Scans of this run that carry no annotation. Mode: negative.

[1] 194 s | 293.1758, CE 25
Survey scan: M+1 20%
strong (>30%): 221.154 236.105 293.178
medium (5-30%): 193.159 220.146
weak (<5%): 96.959 221.129 249.185

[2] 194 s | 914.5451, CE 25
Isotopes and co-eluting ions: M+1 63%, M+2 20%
strong (>30%): 914.545
medium (5-30%): 506.338
weak (<5%): 164.071 168.044 220.109 255.232 259.146 277.156 314.384 329.026 359.271 363.209 424.224 488.329 527.307 547.984 571.294 854.520

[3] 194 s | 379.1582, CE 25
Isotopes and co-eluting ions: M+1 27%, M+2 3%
strong (>30%): 379.158
medium (5-30%): 99.925 115.920 116.928
weak (<5%): 100.933 174.955 229.018 301.215 317.157 322.088 335.169 349.149 361.148 367.158 375.128

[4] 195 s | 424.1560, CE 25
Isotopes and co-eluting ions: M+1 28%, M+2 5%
strong (>30%): 99.925 115.920 144.922 379.158
medium (5-30%): 100.933 116.927
weak (<5%): 301.238 375.128 393.137

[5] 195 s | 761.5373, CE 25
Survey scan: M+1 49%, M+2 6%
strong (>30%): 255.233 281.248 693.549 761.529
weak (<5%): 77.060 256.236 282.252

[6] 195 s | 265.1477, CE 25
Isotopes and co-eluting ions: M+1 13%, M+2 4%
strong (>30%): 265.148
medium (5-30%): 96.959

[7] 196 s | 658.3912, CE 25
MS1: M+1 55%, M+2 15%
strong (>30%): 379.158
medium (5-30%): 99.925 116.927
weak (<5%): 115.920 393.137

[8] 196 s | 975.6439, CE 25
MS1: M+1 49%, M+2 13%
strong (>30%): 283.264 480.309
medium (5-30%): 196.037 255.232 297.280 452.278 494.326
weak (<5%): 214.048 283.227

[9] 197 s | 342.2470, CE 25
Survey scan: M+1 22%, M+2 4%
strong (>30%): 280.265 294.244 301.210 312.254
medium (5-30%): 104.034 110.994 162.940 168.047 196.909

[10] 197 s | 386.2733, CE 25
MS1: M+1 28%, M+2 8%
strong (>30%): 148.043 386.279
medium (5-30%): 294.280 338.270
weak (<5%): 237.223 280.265 290.081 301.220 342.288

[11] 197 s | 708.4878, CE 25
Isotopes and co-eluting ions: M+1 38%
strong (>30%): 708.488
medium (5-30%): 379.159
weak (<5%): 99.925 115.920 116.928 177.116 177.136 425.140 429.174

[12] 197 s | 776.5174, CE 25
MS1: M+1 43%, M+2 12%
strong (>30%): 776.513
weak (<5%): 99.924 194.122 255.160 281.248 422.218 460.285 703.461 708.492 716.453

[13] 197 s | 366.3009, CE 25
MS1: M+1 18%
strong (>30%): 102.055 366.303
medium (5-30%): 336.254
weak (<5%): 88.039 104.034 110.946 130.087 133.839 301.233 304.266 318.244 322.310

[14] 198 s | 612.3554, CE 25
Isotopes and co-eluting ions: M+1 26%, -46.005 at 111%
strong (>30%): 283.267 327.233 480.309 552.310 612.352
medium (5-30%): 152.995 196.037 242.080 268.059 522.317
weak (<5%): 224.069 229.196 283.234 301.214 480.229 480.390

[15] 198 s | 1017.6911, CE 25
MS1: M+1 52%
strong (>30%): 283.264 480.310
medium (5-30%): 196.038 297.279 494.325
weak (<5%): 480.229

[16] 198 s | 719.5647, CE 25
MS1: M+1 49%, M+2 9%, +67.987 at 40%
strong (>30%): 281.248
medium (5-30%): 719.565
weak (<5%): 282.252

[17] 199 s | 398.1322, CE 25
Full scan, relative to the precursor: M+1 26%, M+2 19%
strong (>30%): 118.899 362.156 398.132
medium (5-30%): 99.925 135.901
weak (<5%): 88.039 89.003 110.946 115.919 116.928 116.999 125.001 134.894 144.909 150.890 181.808 252.192 293.855 330.252

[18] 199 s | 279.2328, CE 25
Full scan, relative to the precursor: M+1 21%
strong (>30%): 279.233
weak (<5%): 279.306

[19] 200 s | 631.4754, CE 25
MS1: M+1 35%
strong (>30%): 89.004 94.023 226.939 226.963 279.233 301.230 329.250 448.898 564.263 631.477

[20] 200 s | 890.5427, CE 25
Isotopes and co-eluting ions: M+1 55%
strong (>30%): 890.545
medium (5-30%): 255.233 335.271 464.326 482.339
weak (<5%): 98.949 110.946 152.169 164.070 382.136 829.011

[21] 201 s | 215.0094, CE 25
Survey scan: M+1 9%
strong (>30%): 215.009
weak (<5%): 214.960 215.048 215.058 215.128

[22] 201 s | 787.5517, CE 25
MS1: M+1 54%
strong (>30%): 281.248 719.565
weak (<5%): 79.951 282.252

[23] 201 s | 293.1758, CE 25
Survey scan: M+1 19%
strong (>30%): 221.154 236.105 293.179
medium (5-30%): 193.159 220.147
weak (<5%): 96.959 221.129 236.077 236.133 249.186

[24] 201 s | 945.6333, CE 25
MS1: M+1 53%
strong (>30%): 283.264 464.314 480.309
medium (5-30%): 196.037 301.206
weak (<5%): 140.011 301.247 464.391 540.213

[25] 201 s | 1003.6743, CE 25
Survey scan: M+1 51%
strong (>30%): 283.264 480.309
medium (5-30%): 196.036 465.319 466.323
weak (<5%): 120.075 283.228 464.312 494.321 526.334

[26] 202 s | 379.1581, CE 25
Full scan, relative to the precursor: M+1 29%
strong (>30%): 379.158
medium (5-30%): 99.925 115.920 116.927
weak (<5%): 84.937 100.932 117.935 174.955 227.188 229.017 317.158 322.087 335.169 349.146 361.149 367.158 375.128

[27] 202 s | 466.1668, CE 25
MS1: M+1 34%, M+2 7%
strong (>30%): 99.925 115.920 116.927 140.011 144.923 175.941 196.037 269.248 324.067 343.048 410.177 421.169 422.176 453.158 466.170
medium (5-30%): 78.958 157.930 198.043 311.059 382.184 405.274 412.192

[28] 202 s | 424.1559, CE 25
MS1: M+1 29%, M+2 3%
strong (>30%): 99.925 115.920 144.922 379.158
medium (5-30%): 100.932 116.928 380.175 393.134
weak (<5%): 227.169 301.217 336.188 375.125

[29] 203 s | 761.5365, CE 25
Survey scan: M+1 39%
strong (>30%): 255.233 281.248 693.549 761.530
weak (<5%): 77.060 256.236 281.212 282.251 579.225

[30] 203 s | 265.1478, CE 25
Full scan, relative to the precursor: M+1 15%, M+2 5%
strong (>30%): 265.148
medium (5-30%): 96.959

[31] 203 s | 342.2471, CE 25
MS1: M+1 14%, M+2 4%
strong (>30%): 226.776 312.255
medium (5-30%): 75.008 104.034 153.047 154.988 227.887 263.945 266.249 280.265 294.245 298.246 301.225

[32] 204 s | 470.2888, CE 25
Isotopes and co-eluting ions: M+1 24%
strong (>30%): 402.301
medium (5-30%): 164.071
weak (<5%): 254.249 381.172 470.285

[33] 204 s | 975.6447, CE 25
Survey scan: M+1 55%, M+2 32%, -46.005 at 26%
strong (>30%): 283.264 480.310 494.326
medium (5-30%): 196.037 255.233 297.279 452.277
weak (<5%): 277.123 310.126 494.251 549.494 865.536 939.960

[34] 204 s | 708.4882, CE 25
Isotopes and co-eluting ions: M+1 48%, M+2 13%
strong (>30%): 708.488
weak (<5%): 177.116 177.136 379.159 429.173

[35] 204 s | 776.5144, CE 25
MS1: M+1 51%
strong (>30%): 776.514
medium (5-30%): 708.484
weak (<5%): 194.122 194.145 281.248

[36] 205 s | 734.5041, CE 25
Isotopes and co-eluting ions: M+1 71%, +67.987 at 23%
strong (>30%): 734.504
medium (5-30%): 255.233
weak (<5%): 144.910 184.081 229.144 257.176 279.231 299.188 301.212 666.541 694.015

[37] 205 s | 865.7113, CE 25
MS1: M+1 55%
strong (>30%): 152.966 226.821 279.231 289.234 301.225 323.241

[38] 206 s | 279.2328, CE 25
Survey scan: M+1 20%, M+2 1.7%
strong (>30%): 279.233
weak (<5%): 279.162 279.306

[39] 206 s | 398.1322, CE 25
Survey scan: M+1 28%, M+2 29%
strong (>30%): 118.899 398.132
medium (5-30%): 99.925 115.920 135.902 362.156
weak (<5%): 88.039 89.004 116.927 134.893 150.888 301.215 330.253 360.162

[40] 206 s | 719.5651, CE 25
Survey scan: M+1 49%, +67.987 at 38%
strong (>30%): 281.248 719.565
weak (<5%): 255.233 282.251 307.264

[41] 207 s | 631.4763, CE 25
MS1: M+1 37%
strong (>30%): 89.004 298.284 301.215 351.234 495.330 563.316
medium (5-30%): 78.006 88.008 102.047 138.817 297.280 301.249 564.268

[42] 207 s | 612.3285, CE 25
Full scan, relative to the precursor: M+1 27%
strong (>30%): 283.268 327.233 480.309 552.309
medium (5-30%): 152.995 196.037 226.941 226.964 242.079 268.059 301.220
weak (<5%): 174.990 218.190

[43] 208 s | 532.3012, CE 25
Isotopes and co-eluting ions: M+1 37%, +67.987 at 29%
strong (>30%): 464.315
medium (5-30%): 196.038 486.253
weak (<5%): 301.217 335.298 464.392

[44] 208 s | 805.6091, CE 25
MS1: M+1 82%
strong (>30%): 402.302
medium (5-30%): 164.072 174.955 281.249 745.562
weak (<5%): 152.184 208.162 441.160

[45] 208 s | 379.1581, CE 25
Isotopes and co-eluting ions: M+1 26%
strong (>30%): 379.158
medium (5-30%): 99.925 115.920 116.927
weak (<5%): 100.933 174.955 317.158 322.085 335.168 349.147 361.147 367.158 375.128

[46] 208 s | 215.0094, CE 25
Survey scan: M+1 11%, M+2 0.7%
strong (>30%): 215.009
weak (<5%): 215.048 215.059 215.128

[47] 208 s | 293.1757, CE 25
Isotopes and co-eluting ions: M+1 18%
strong (>30%): 221.154 236.105 293.178
medium (5-30%): 193.159 220.146
weak (<5%): 96.959 249.185

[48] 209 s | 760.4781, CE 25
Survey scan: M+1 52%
strong (>30%): 281.248 760.483
medium (5-30%): 211.134 229.144 255.233 257.176 281.177 299.187 301.209 578.276 692.550
weak (<5%): 144.903 239.164 646.262

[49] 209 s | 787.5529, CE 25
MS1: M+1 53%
strong (>30%): 281.249 719.565
medium (5-30%): 255.234 282.252
weak (<5%): 301.207 307.265

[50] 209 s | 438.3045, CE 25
strong (>30%): 438.308
medium (5-30%): 99.925 115.920 148.043 155.951 159.893 228.272 280.143 301.231 306.825 390.300 402.303
weak (<5%): 180.830 182.231

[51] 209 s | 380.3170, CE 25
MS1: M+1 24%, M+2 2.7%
strong (>30%): 99.925 116.071 380.317
medium (5-30%): 116.928 117.928
weak (<5%): 95.038 95.077 95.084 100.925 100.932 101.933 115.920 116.919 318.160 336.170 336.327 362.151 368.161 376.129

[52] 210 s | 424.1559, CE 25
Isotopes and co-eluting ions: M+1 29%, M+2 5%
strong (>30%): 99.925 115.920 144.922 379.158
medium (5-30%): 100.933 116.928
weak (<5%): 226.912 301.219 380.176 393.140

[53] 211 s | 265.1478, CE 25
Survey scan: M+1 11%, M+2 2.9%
strong (>30%): 265.148
medium (5-30%): 96.959

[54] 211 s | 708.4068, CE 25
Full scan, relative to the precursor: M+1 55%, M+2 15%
strong (>30%): 379.158 429.174
medium (5-30%): 99.925 115.920 116.927 411.162
weak (<5%): 100.933 177.118 226.780 239.000 301.211 393.137 425.144

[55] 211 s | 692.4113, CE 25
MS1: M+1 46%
strong (>30%): 99.925 362.155 395.153 412.171 692.414
medium (5-30%): 115.920 116.928 255.234 279.233 281.249 301.221 325.996 329.252 394.163 408.143 426.151 427.239 578.275
weak (<5%): 171.177 280.237 297.998 646.617

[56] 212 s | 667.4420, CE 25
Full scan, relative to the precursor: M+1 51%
strong (>30%): 255.233
medium (5-30%): 255.262 256.235 363.159
weak (<5%): 207.138 217.968 249.092 396.156 421.682 586.244

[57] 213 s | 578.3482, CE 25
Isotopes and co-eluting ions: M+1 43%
strong (>30%): 91.929 115.039 144.900 277.125 283.263 293.925 296.240 297.281 301.220

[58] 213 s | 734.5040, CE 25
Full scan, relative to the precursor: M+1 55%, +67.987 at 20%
strong (>30%): 734.504
medium (5-30%): 99.925 115.920 116.928 227.083 379.158 405.171 429.173 455.190
weak (<5%): 204.870 301.215 327.794 331.003 508.282

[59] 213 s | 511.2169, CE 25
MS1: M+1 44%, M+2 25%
strong (>30%): 443.228
medium (5-30%): 111.080 144.998 158.978 281.249 283.263 301.209 415.234
weak (<5%): 79.041 192.813 255.233 336.095

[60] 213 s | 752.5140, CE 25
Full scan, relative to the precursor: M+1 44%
strong (>30%): 752.515
medium (5-30%): 226.943 255.233 301.225 480.311
weak (<5%): 112.984 123.898 175.110 285.775 293.175 468.364 681.615

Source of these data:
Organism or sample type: Mus musculus
Acquired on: Thermo Q Exactive Plus Orbitrap
Preparation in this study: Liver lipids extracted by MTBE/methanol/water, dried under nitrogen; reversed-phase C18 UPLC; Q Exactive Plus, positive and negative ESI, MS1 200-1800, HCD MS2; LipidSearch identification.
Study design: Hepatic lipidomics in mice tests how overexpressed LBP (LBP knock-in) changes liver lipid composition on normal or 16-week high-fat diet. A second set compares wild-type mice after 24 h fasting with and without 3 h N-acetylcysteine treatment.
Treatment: 24 h fasting, no NAC
Method: negative mode, reversed phase C18
Material: liver
Genotype: wild type
Title: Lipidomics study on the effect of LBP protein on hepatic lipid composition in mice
